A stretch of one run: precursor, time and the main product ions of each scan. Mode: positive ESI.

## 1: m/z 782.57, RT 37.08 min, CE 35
764.41	51
723.47	621
722.52	999
721.91	325
700.20	53
684.81	34
599.48	100
598.58	179
520.48	99
502.45	122

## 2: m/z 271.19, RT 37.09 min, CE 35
271.38	123
254.42	120
253.17	999
250.31	155
243.23	152
235.31	113
230.07	215
224.99	131
215.17	99
196.97	98

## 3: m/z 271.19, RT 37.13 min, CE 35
271.35	103
254.20	155
253.16	999
243.41	88
240.02	87
239.19	82
231.22	126
230.19	126
229.25	216
224.95	115

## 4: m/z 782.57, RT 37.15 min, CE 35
723.50	443
722.47	999
721.43	75
599.41	73
598.51	130
597.53	38
520.55	34
502.48	123

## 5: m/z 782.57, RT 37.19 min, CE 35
723.42	420
722.46	999
721.35	61
697.47	25
690.47	25
684.73	35
599.38	185
598.36	127
520.38	82
502.58	93

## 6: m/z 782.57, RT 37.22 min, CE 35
764.62	27
723.46	598
722.41	999
599.51	91
598.52	117
597.70	52
581.53	30
520.42	140
502.42	155
465.29	27

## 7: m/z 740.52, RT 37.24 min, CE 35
599.57	999

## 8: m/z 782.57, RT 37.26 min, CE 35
723.41	578
722.46	999
721.76	236
683.60	25
599.58	144
598.55	134
597.71	68
520.34	142
502.56	118
357.18	31

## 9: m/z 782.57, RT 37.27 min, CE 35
765.55	222
737.45	150
724.41	999
723.45	518
705.49	197
600.60	272
533.96	150
520.33	446
503.39	240
502.30	370

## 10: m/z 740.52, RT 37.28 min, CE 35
599.46	999

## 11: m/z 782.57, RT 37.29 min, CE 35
764.46	48
723.37	615
722.49	999
721.78	254
621.01	46
599.49	115
598.62	173
597.90	64
520.58	88
502.47	157

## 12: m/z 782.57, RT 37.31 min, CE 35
765.40	135
727.36	111
724.27	999
685.66	230
665.37	103
600.69	120
521.44	162
520.58	128
503.53	237
502.73	126

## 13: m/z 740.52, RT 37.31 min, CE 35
599.50	999

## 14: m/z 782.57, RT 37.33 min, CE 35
764.53	26
723.51	646
722.47	999
696.88	54
666.54	30
599.57	170
598.55	82
584.15	26
520.41	68
502.50	167

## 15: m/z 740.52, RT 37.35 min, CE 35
599.50	999

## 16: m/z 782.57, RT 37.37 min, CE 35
723.51	508
722.47	999
721.69	226
642.30	25
599.61	101
598.51	155
597.54	38
577.81	35
520.50	79
502.67	138

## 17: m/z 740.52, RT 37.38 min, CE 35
599.48	999

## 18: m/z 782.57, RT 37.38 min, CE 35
765.58	483
724.57	999
723.39	566
685.50	138
659.80	116
521.52	154
520.60	169
503.62	220
502.52	155
439.46	113

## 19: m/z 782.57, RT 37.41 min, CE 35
765.32	230
724.59	999
723.92	565
698.48	108
695.61	109
671.69	113
635.49	129
526.94	117
503.74	166
502.99	140

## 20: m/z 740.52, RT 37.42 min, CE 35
599.52	999

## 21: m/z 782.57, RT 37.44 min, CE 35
723.55	475
722.62	999
721.93	365
684.41	27
641.44	26
599.50	61
598.54	143
540.40	22
520.45	143
502.51	165

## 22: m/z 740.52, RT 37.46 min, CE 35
599.45	999

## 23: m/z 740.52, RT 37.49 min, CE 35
599.46	999

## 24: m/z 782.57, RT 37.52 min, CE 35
765.49	317
724.59	999
723.27	542
685.69	200
671.68	205
599.28	191
521.30	222
520.44	182
503.17	239
502.39	331

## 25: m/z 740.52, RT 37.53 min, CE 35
599.48	999

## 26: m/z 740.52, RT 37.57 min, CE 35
599.49	999

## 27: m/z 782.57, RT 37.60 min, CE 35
765.42	250
737.29	176
724.41	999
723.44	770
671.43	251
521.42	228
520.63	170
503.57	237
502.48	188
461.33	183

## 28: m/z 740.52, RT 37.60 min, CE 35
599.47	999

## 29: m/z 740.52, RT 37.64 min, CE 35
599.47	999

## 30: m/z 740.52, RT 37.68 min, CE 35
599.51	999

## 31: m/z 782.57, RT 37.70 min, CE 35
764.90	21
723.52	439
722.36	999
641.67	22
599.61	85
598.62	131
520.47	65
502.58	129
466.34	20

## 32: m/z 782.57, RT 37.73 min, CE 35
764.22	72
723.41	714
722.48	999
721.53	152
599.52	140
598.53	173
597.45	32
577.71	32
520.43	109
502.37	98

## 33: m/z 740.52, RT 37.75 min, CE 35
599.48	999

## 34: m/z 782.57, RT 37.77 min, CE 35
764.49	25
746.88	25
723.54	534
722.36	999
599.57	141
598.44	101
597.51	31
520.58	115
502.46	104
500.78	28

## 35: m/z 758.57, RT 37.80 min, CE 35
740.42	947
739.37	999
722.49	556
695.05	752
647.69	779
646.68	742
502.75	947
496.32	615
478.47	716
428.67	653

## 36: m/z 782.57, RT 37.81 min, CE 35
763.55	42
723.46	645
722.41	999
721.40	49
599.61	152
598.56	182
597.65	35
525.39	53
520.44	58
502.46	209

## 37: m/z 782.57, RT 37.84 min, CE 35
764.43	28
723.54	484
722.51	999
721.53	89
599.65	145
598.47	137
520.47	86
502.46	200
501.73	51
500.88	29

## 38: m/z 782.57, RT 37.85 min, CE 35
765.44	409
724.54	999
723.56	952
600.54	170
599.19	144
521.56	274
520.41	201
504.39	145
503.38	201
502.59	141

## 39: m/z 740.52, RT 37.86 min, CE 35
599.46	999

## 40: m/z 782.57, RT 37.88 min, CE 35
763.77	65
723.44	895
722.52	999
721.44	118
696.76	43
684.37	69
599.50	130
598.58	142
577.29	51
502.51	175

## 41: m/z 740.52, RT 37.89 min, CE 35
599.52	999

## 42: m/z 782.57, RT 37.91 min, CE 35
763.90	46
723.54	619
722.47	999
721.43	77
599.55	116
598.56	96
559.66	22
520.44	100
502.45	152
410.18	24

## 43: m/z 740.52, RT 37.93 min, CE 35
599.43	999

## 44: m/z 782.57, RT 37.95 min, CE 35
736.47	26
723.43	613
722.39	999
599.57	101
598.55	163
597.65	67
576.56	35
524.43	33
520.43	68
502.46	127

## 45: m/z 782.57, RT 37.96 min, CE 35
765.48	498
724.47	999
723.53	608
695.46	385
671.61	238
600.55	455
520.64	165
503.59	233
502.93	302
353.18	154

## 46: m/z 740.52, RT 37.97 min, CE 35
599.50	999

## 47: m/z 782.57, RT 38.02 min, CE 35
723.51	913
722.57	999
721.92	472
682.99	52
610.25	39
599.60	174
598.79	202
597.78	78
520.32	109
502.51	224

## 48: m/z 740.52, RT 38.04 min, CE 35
599.53	999

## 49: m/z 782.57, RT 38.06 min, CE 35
723.54	530
722.48	999
721.74	214
684.64	41
599.55	112
598.72	181
597.88	46
520.34	87
502.16	77
479.18	30

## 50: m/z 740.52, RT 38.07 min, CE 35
599.48	999

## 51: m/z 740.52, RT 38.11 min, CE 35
599.48	999

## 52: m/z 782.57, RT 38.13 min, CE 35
723.51	559
722.36	999
718.34	26
683.66	23
599.52	68
598.54	127
597.54	45
526.35	39
520.56	120
502.56	108

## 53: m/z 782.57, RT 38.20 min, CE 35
764.35	25
737.54	20
723.47	545
722.35	999
599.66	72
598.71	142
576.61	28
526.57	27
520.39	138
502.48	112

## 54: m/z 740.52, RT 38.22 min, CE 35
599.50	999

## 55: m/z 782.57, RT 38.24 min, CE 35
764.61	45
763.65	29
723.47	627
722.48	999
721.50	59
599.49	107
598.60	95
597.64	56
520.37	88
502.51	127

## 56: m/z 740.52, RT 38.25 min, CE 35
599.47	999

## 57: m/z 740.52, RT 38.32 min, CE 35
599.56	999

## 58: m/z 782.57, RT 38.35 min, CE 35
765.43	121
744.39	144
724.61	999
723.43	652
611.42	129
600.64	237
521.50	101
520.69	140
481.32	145
413.42	118

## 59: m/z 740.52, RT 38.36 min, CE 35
599.48	999

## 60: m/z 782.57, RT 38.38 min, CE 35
723.42	536
722.45	999
721.46	171
599.51	101
598.50	116
577.66	30
520.61	130
502.48	132
485.18	32
416.46	21

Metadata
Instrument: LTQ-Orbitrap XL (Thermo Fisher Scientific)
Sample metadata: blank or medium control
Data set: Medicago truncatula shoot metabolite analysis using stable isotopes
